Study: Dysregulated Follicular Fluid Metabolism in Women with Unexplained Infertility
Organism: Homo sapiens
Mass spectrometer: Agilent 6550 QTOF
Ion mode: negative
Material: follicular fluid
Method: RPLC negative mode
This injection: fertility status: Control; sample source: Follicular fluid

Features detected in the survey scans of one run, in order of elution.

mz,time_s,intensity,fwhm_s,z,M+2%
366.983,1002,8.5e3,18,-,-
406.988,1002,8.4e3,37,-,-
522.991,1002,8.3e3,22,-,-
334.988,1002,8.3e3,249,-,-
378.988,1002,8.3e3,248,-,-
468.991,1002,8.2e3,47,-,-
456.991,1002,8.2e3,233,-,-
438.992,1002,8.2e3,175,-,-
360.989,1002,8.1e3,233,-,-
274.987,1002,8.1e3,27,-,-
142.988,1002,8.0e3,58,-,-
394.990,1002,8.0e3,165,-,-
392.988,1002,7.9e3,239,-,-
294.983,1002,7.9e3,32,-,-
396.989,1002,7.9e3,239,-,-
490.991,1002,7.8e3,219,-,-
500.993,1002,7.8e3,28,-,-
434.990,1002,7.6e3,239,-,-
410.989,1002,7.6e3,155,-,-
384.990,1002,7.6e3,233,-,-
504.993,1002,7.5e3,239,-,-
388.991,1002,7.5e3,244,-,-
448.992,1002,7.5e3,248,-,-
424.991,1002,7.4e3,239,-,-
291.000,1002,7.4e3,101,-,-
554.994,1002,7.4e3,37,-,-
412.992,1002,7.4e3,244,-,-
532.996,1002,7.3e3,219,-,-
458.991,1002,7.3e3,169,-,-
482.995,1002,7.2e3,233,-,-
364.989,1002,7.2e3,233,-,-
272.991,1002,7.1e3,248,-,-
420.993,1002,7.1e3,239,-,-
314.986,1002,7.1e3,258,-,-
414.991,1002,7.1e3,244,-,-
310.989,1002,7.1e3,248,-,-
426.991,1002,7.0e3,244,-,-
346.989,1002,7.0e3,239,-,-
320.984,1002,7.0e3,18,-,-
488.993,1002,7.0e3,235,-,-
462.993,1002,7.0e3,244,-,-
214.989,1002,6.9e3,244,-,-
466.992,1002,6.9e3,244,-,-
452.992,1002,6.8e3,244,-,-
614.999,1002,6.8e3,220,-,-
564.997,1002,6.8e3,240,-,-
550.996,1002,6.8e3,240,-,-
442.991,1002,6.8e3,248,-,-
252.986,1002,6.7e3,239,-,-
486.995,1002,6.7e3,248,-,-
512.995,1002,6.6e3,244,-,-
582.998,1002,6.6e3,186,-,-
464.994,1002,6.6e3,244,-,-
514.996,1002,6.6e3,235,-,-
402.986,1002,6.6e3,22,-,-
540.994,1002,6.5e3,240,-,-
586.997,1002,6.5e3,171,-,-
478.994,1002,6.4e3,244,-,-
530.994,1002,6.4e3,248,-,-
470.992,1002,6.4e3,239,-,-
568.998,1002,6.4e3,248,-,-
260.988,1002,6.4e3,41,-,-
480.993,1002,6.4e3,248,-,-
636.997,1002,6.4e3,32,-,-
428.990,1002,6.4e3,248,-,-
498.994,1002,6.4e3,245,-,-
518.996,1002,6.2e3,239,-,-
604.997,1002,6.2e3,244,-,-
460.992,1002,6.2e3,253,-,-
508.994,1002,6.2e3,248,-,-
288.993,1002,6.2e3,200,-,-
296.990,1002,6.2e3,248,-,-
476.991,1002,6.2e3,63,-,-
536.995,1002,6.1e3,235,-,-
494.995,1002,6.1e3,244,-,-
484.992,1002,6.1e3,244,-,-
496.995,1002,6.0e3,244,-,-
492.992,1002,6.0e3,253,-,-
544.997,1002,6.0e3,245,-,-
446.992,1002,6.0e3,248,-,-
633.000,1002,6.0e3,236,-,-
594.998,1002,6.0e3,248,-,-
600.999,1002,6.0e3,240,-,-
618.998,1002,5.9e3,248,-,-
444.993,1002,5.9e3,257,-,-
516.995,1002,5.9e3,244,-,-
190.989,1002,5.9e3,37,-,-
697.002,1002,5.8e3,235,-,-
665.001,1002,5.8e3,230,-,-
546.997,1002,5.8e3,249,-,-
506.993,1002,5.8e3,240,-,-
669.001,1002,5.8e3,245,-,-
719.001,1002,5.7e3,245,-,-
548.994,1002,5.7e3,248,-,-
510.994,1002,5.6e3,248,-,-
526.996,1002,5.6e3,248,-,-
584.996,1002,5.6e3,245,-,-
627.000,1002,5.6e3,245,-,-
701.001,1002,5.5e3,240,-,-
598.996,1002,5.5e3,253,-,-
520.994,1002,5.5e3,240,-,-
534.990,1002,5.5e3,47,-,-
651.001,1002,5.5e3,245,-,-
647.001,1002,5.4e3,240,-,-
596.999,1002,5.4e3,240,-,-
528.995,1002,5.4e3,248,-,-
562.996,1002,5.4e3,253,-,-
588.998,1002,5.4e3,245,-,-
538.995,1002,5.4e3,253,-,-
556.996,1002,5.4e3,248,-,-
502.993,1002,5.3e3,248,-,-
542.995,1002,5.3e3,210,-,-
732.999,1002,5.3e3,24,-,-
182.984,1002,5.3e3,239,-,-
729.002,1002,5.3e3,245,-,-
681.000,1002,5.3e3,245,-,-
711.002,1002,5.2e3,240,-,-
622.997,1002,5.2e3,249,-,-
574.997,1002,5.2e3,249,-,-
662.999,1002,5.2e3,258,-,-
654.994,1002,5.2e3,48,-,-
751.003,1002,5.2e3,245,-,-
558.996,1002,5.2e3,253,-,-
566.996,1002,5.2e3,249,-,-
675.000,1002,5.2e3,245,-,-
473.274,1007,4.5e4,18,1,-
311.162,1007,3.9e4,18,-,-
325.177,1007,3.4e4,18,-,-
180.985,1007,3.2e4,22,-,-
265.142,1007,3.0e4,22,-,-
242.981,1007,2.9e4,22,-,-
802.545,1007,2.6e4,253,1,-
192.984,1007,2.4e4,22,-,-
204.984,1007,2.4e4,22,-,-
254.981,1007,2.3e4,22,-,-
218.984,1007,2.1e4,22,-,-
130.988,1007,2.0e4,22,-,-
230.982,1007,1.8e4,22,-,-
339.192,1007,1.8e4,18,-,-
292.979,1007,1.7e4,30,-,-
216.985,1007,1.6e4,27,-,-
268.984,1007,1.5e4,22,-,-
358.987,1007,1.4e4,22,-,-
297.145,1007,1.3e4,18,-,-
286.986,1007,1.3e4,32,-,-
324.985,1007,1.3e4,27,-,-
368.988,1007,1.3e4,27,-,-
236.985,1007,1.3e4,27,-,-
300.988,1007,1.3e4,22,-,-
308.988,1007,1.2e4,27,-,-
316.984,1007,1.2e4,149,-,-
340.988,1007,1.2e4,160,-,-
326.983,1007,1.1e4,27,-,-
367.151,1007,1.1e4,18,-,-
276.986,1007,1.1e4,22,-,-
162.994,1007,1.0e4,70,-,-
250.990,1007,1.0e4,22,-,-
154.988,1007,9.9e3,63,-,-
369.165,1007,9.9e3,22,-,-
168.987,1007,9.9e3,22,-,-
208.981,1007,9.7e3,27,-,-
282.982,1007,9.6e3,165,-,-
262.989,1007,9.4e3,27,-,-
332.987,1007,9.3e3,22,-,-
293.171,1007,9.1e3,22,-,-
224.990,1007,9.1e3,27,-,-
200.993,1007,8.9e3,22,-,-
226.989,1007,8.7e3,58,-,-
194.984,1007,8.3e3,22,-,-
186.992,1007,8.1e3,169,-,-
857.656,1007,8.1e3,58,1,-
146.983,1007,8.1e3,27,-,-
370.990,1007,7.5e3,244,-,-
395.182,1007,7.4e3,18,-,-
256.987,1007,5.8e3,240,-,-
199.800,1011,2.8e5,94,-,-
116.925,1011,1.1e5,23,-,-
153.864,1011,1.0e5,17,1,66
134.890,1011,6.2e4,17,1,34
115.917,1011,4.9e4,20,-,-
201.797,1011,4.9e4,110,-,-
172.837,1011,2.9e4,23,-,-
174.835,1011,2.8e4,23,-,-
737.523,1011,2.3e4,63,1,40
117.924,1011,1.5e4,23,-,-
157.858,1011,1.3e4,20,-,-
747.552,1011,1.2e4,27,1,-
198.803,1011,1.1e4,116,-,-
176.832,1011,8.7e3,26,-,-
197.803,1014,5.6e5,240,-,-
195.806,1014,4.6e5,230,-,-
558.322,1014,8.6e4,19,1,29
568.351,1014,5.8e4,19,1,6
508.331,1014,4.5e4,19,1,5
193.810,1014,2.3e4,119,-,-
592.289,1014,8.1e3,23,1,-
196.806,1014,7.3e3,205,-,-
174.951,1014,6.1e3,62,-,-
164.922,1014,6.1e3,77,-,-
114.930,1014,5.4e3,19,-,-
530.293,1020,2.7e5,23,1,30
480.301,1020,2.0e5,19,1,4
540.321,1020,1.9e5,19,1,5
554.292,1020,4.2e4,23,1,-
185.870,1020,3.9e4,29,-,-
556.302,1020,3.7e4,23,1,-
221.845,1020,2.8e4,31,1,92
564.320,1020,2.7e4,23,1,-
504.299,1020,2.4e4,23,1,-
187.867,1020,2.2e4,29,-,-
566.335,1020,2.2e4,19,1,-
229.876,1020,2.2e4,27,-,-
506.315,1020,1.7e4,19,1,-
578.291,1020,1.4e4,23,1,-
231.873,1020,1.3e4,27,1,-
588.250,1020,1.2e4,23,1,58
228.879,1020,1.1e4,27,-,-
184.873,1020,1.0e4,31,-,-
588.319,1020,9.8e3,23,1,-
528.292,1020,8.5e3,23,1,-
255.226,1020,8.1e3,23,1,-
225.840,1020,8.1e3,27,-,-
580.297,1020,7.8e3,23,1,-
230.876,1020,7.5e3,41,-,-
612.250,1020,7.0e3,19,1,45
220.849,1020,6.9e3,32,-,-
186.870,1020,6.5e3,36,-,-
141.864,1020,6.2e3,59,-,-
602.290,1020,6.1e3,23,1,-
207.831,1020,5.9e3,27,-,-
179.836,1020,5.6e3,48,-,-
205.834,1020,5.6e3,68,-,-
177.839,1023,5.7e3,44,-,-
174.917,1048,5.4e3,50,-,-
180.968,1048,5.4e3,26,-,-
142.945,1049,6.0e3,27,-,-
220.921,1051,5.2e3,36,-,-
156.950,1053,8.0e3,45,-,-
184.945,1054,5.4e3,44,-,-
